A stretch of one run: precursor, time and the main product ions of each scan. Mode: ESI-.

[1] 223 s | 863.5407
147.8419 38
185.9303 41
213.0134 72
218.9279 100
280.2585 40
367.0212 51
815.6173 45

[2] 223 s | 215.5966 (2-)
60.9143 25
60.9174 42
71.1192 24
77.1836 26
93.1734 27
111.0110 26
122.8929 30
125.8724 83
142.9113 29
166.9916 72
186.8970 51
194.9866 100
195.0057 39

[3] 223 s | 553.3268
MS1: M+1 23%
60.9141 31
70.8803 15
78.9581 18
215.0205 81
215.0454 40
216.0418 15
288.2937 100
302.2342 17
315.1169 15
325.8785 16
480.4138 17
485.3415 21

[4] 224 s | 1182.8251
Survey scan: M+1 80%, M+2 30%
155.0816 84
158.8959 73
425.6990 88
528.4512 100
534.8627 88

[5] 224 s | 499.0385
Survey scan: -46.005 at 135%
89.9559 17
355.7534 19
453.0320 100

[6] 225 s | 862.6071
60.9860 100
79.0940 44
158.1214 45

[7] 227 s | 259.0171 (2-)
53.1442 1
57.5667 1
60.9053 2
114.1424 1
143.0104 10
154.9919 1
163.0171 3
189.0163 1
190.9917 1
192.9883 2
211.0158 3
213.0140 28
215.0882 6
218.9867 2
231.0255 1
238.2030 1
239.0136 7
257.0034 2
259.0175 100

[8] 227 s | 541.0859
59.9844 15
135.9697 15
213.0141 78
217.2332 25
217.2592 51
221.0026 18
255.2328 64
256.2363 19
497.0974 100

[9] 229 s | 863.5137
60.9857 100
98.9108 36
178.0094 34
213.0154 91

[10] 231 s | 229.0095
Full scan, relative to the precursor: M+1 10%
229.0092 100

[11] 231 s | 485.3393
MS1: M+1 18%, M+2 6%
78.9576 6
79.9178 2
96.9587 2
140.0111 4
152.9945 2
196.0374 10
214.0470 4
288.2928 100
485.3385 6

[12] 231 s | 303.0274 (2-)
51.2299 11
60.5103 12
60.8250 17
160.4722 11
215.6053 48
216.9898 31
235.0003 11
257.0218 100
282.9835 38
290.7826 10

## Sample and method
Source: Mus musculus
Mass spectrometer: Thermo Q Exactive HF-X Orbitrap
Study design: Mice carrying the p53 K316P mutation, which shifts p53 toward the cytoplasm, show higher liver lipid levels. Liver lipidomics compared four wild type and four K316P mutant mice to probe the mechanism.
Preparation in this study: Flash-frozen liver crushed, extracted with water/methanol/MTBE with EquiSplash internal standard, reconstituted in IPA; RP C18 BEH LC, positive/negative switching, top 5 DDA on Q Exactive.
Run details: material: liver; genotype: wild type; method: reversed phase C18 lipidomics, positive/negative switching; strain: C57BL/6J; extract: water/methanol/MTBE liquid-liquid partition
Dataset: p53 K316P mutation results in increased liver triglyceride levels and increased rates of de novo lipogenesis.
